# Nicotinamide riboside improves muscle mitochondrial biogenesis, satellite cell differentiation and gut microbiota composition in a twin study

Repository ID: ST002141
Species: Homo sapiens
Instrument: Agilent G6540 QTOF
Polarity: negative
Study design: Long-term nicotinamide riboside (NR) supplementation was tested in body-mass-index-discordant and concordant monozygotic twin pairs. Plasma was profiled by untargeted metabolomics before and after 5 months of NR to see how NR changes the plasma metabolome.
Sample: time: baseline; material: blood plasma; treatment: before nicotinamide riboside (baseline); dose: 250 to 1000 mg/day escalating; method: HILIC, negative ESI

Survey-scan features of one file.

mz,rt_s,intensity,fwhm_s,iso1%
68.996,238,4.1e3,64,-
549.000,239,1.3e3,38,-
162.983,240,1.5e3,26,-
514.996,240,1.4e3,16,-
498.999,240,1.3e3,29,-
500.995,241,1.3e3,65,-
470.992,241,1.5e3,7,-
418.993,242,1.3e3,42,-
344.986,244,1.3e3,18,-
259.001,245,1.6e3,2,-
488.998,246,1.3e3,19,-
394.985,246,1.3e3,10,-
356.996,247,1.3e3,26,-
408.994,248,1.4e3,73,-
144.992,249,1.6e3,23,-
440.995,249,1.4e3,27,-
366.997,249,1.3e3,12,-
326.991,252,1.5e3,14,-
384.994,252,1.5e3,38,-
376.989,252,1.4e3,23,-
416.997,252,1.3e3,34,-
422.999,254,1.4e3,15,-
967.005,255,1.4e3,69,-
194.989,260,1.9e3,51,-
308.998,265,1.4e3,61,-
326.990,266,1.4e3,10,-
264.993,267,1.6e3,50,-
128.035,268,2.7e3,4,-
218.989,271,1.5e3,13,-
91.004,271,7.5e3,74,-
1200.783,274,1.9e3,2,-
1268.772,274,1.4e3,10,-
520.910,275,5.0e3,17,13
180.973,276,7.5e3,7,5
248.961,276,1.3e4,7,7
316.949,276,9.0e3,7,-
656.885,276,3.1e3,15,-
112.986,277,4.9e4,8,3
588.898,277,5.2e3,14,13
384.936,277,6.3e3,9,8
452.924,277,6.1e3,11,13
1132.799,281,1.7e3,10,-
928.835,281,1.6e3,12,-
792.861,282,3.0e3,12,-
1064.812,282,1.7e3,10,-
996.823,282,1.5e3,11,-
724.873,282,2.9e3,14,14
860.848,283,2.0e3,13,-
294.987,293,1.3e3,13,-
470.995,293,1.3e3,4,-
167.021,296,1.2e4,4,6
335.050,296,9.4e3,2,12
357.031,296,3.8e3,3,-
302.995,296,1.6e3,5,-
218.988,297,1.3e3,7,-
180.974,301,1.7e3,6,-
358.995,301,1.6e3,10,-
248.961,302,4.9e3,6,-
326.991,302,1.7e3,35,-
324.992,303,1.4e3,7,-
344.984,303,1.2e3,10,-
376.989,309,1.5e3,21,-
440.996,312,1.3e3,29,-
344.985,312,1.5e3,12,-
180.060,313,1.8e3,4,-
286.994,314,1.2e3,14,-
244.987,315,1.9e3,21,-
374.990,315,1.3e3,26,-
215.033,315,1.8e4,19,-
360.131,315,1.8e3,2,-
366.109,315,1.7e3,14,-
226.996,316,1.5e3,20,-
294.985,317,1.9e3,24,-
119.035,318,4.3e3,15,-
325.056,318,1.4e3,17,-
264.992,318,1.4e3,35,-
293.050,319,3.3e4,18,10
194.989,319,2.3e3,22,-
276.993,320,1.8e3,26,-
113.989,320,1.3e3,21,-
71.014,320,1.3e3,9,-
101.024,320,1.3e3,14,-
230.987,320,1.3e3,24,-
268.987,320,1.2e3,29,-
179.056,320,3.5e4,15,9
225.062,320,1.9e4,13,10
217.030,320,6.2e3,18,-
68.996,321,5.4e3,40,-
264.073,321,2.7e3,15,-
356.995,321,1.4e3,21,-
162.983,322,2.7e3,18,-
113.025,322,1.7e3,17,-
384.990,322,1.5e3,13,-
473.003,322,1.4e3,6,-
275.058,323,1.5e3,15,-
244.987,324,1.7e3,10,-
216.036,324,1.6e3,18,-
295.054,324,1.3e3,8,-
161.046,325,3.9e3,14,-
89.024,326,6.3e3,16,-
144.992,326,2.4e3,20,-
308.998,326,1.6e3,23,-
94.995,326,1.3e3,18,-
112.986,326,5.3e4,20,-
367.106,326,6.4e3,15,-
84.009,326,2.0e3,14,-
59.014,326,1.7e3,11,-
143.035,326,1.6e3,12,-
61.988,327,1.5e3,6,-
1033.989,327,1.4e3,31,-
124.007,331,7.8e3,3,-
271.004,331,4.0e3,3,-
564.998,331,1.5e3,4,30
248.961,337,3.1e3,8,-
180.973,337,1.6e3,8,-
316.948,338,1.7e3,2,-
452.924,338,1.4e3,4,-
130.062,344,1.5e3,2,-
294.986,348,1.3e3,15,-
244.987,351,2.0e3,21,-
356.994,353,1.3e3,32,-
118.051,356,4.1e3,3,-
186.039,357,1.4e3,3,-
170.991,364,2.2e3,4,-
244.987,375,1.4e3,21,-
145.062,376,2.8e4,3,8
313.113,376,3.9e3,3,-
381.101,376,1.5e3,2,-
213.049,376,1.8e3,4,-
528.999,378,1.3e3,6,-
231.932,379,3.3e3,21,-
104.036,379,1.6e3,2,-
187.942,383,1.4e3,11,-
343.996,384,2.5e4,6,17
691.011,384,5.7e3,7,26
342.000,384,1.9e3,7,-
689.003,384,1.4e3,10,-
1059.008,384,1.3e3,6,52
1037.021,384,2.9e3,5,49
690.005,384,2.5e3,7,-
1036.016,384,1.7e3,5,-
1058.999,384,1.7e3,8,40
712.994,386,2.2e3,12,-
138.985,386,3.7e3,10,-
366.989,387,1.6e3,20,-
350.991,387,1.3e3,4,-
344.993,394,1.4e3,6,-
215.067,402,1.3e3,4,-
326.991,416,1.3e3,57,-
154.062,417,5.1e3,4,-
173.105,427,2.3e3,3,-
374.991,428,1.3e3,64,-
264.993,444,1.6e3,14,-
158.978,455,2.2e3,4,-
162.983,458,1.4e3,9,-
358.995,473,1.3e3,20,-
196.924,475,3.1e3,2,-
194.928,475,2.7e4,3,-
96.960,475,9.6e3,4,-
216.910,475,2.6e3,4,-
336.859,476,1.6e3,2,-
174.956,486,2.6e3,11,-
304.914,486,2.8e3,5,-
538.830,486,1.3e3,6,-
434.872,487,1.7e3,4,-
264.992,549,1.7e3,70,-
244.986,569,1.3e3,13,-
244.987,589,1.6e3,15,-
230.988,625,1.4e3,10,-
294.986,625,1.5e3,37,-
180.989,627,1.3e3,10,-
944.944,643,2.0e3,5,21
994.938,645,2.0e3,7,25
368.996,652,1.3e3,4,-
380.988,659,1.4e3,5,-
473.001,659,1.3e3,19,-
268.987,660,1.5e3,28,-
396.994,661,1.3e3,11,-
540.992,661,1.3e3,4,-
446.993,662,1.3e3,13,-
318.985,663,1.5e3,22,-
680.999,663,1.2e3,4,-
394.988,664,1.5e3,6,-
456.997,664,1.4e3,5,-
388.996,664,1.4e3,11,-
360.993,664,1.3e3,15,-
504.999,664,1.3e3,29,-
474.995,665,1.3e3,10,-
378.994,665,1.3e3,16,-
492.998,665,1.3e3,28,-
384.994,666,1.5e3,16,-
464.997,666,1.4e3,25,-
244.988,667,2.2e3,76,-
502.995,667,1.4e3,19,-
532.999,667,1.3e3,9,-
644.994,668,1.3e3,27,-
402.998,669,1.3e3,9,-
336.994,669,1.3e3,6,-
449.000,669,1.3e3,6,-
422.997,670,1.7e3,59,-
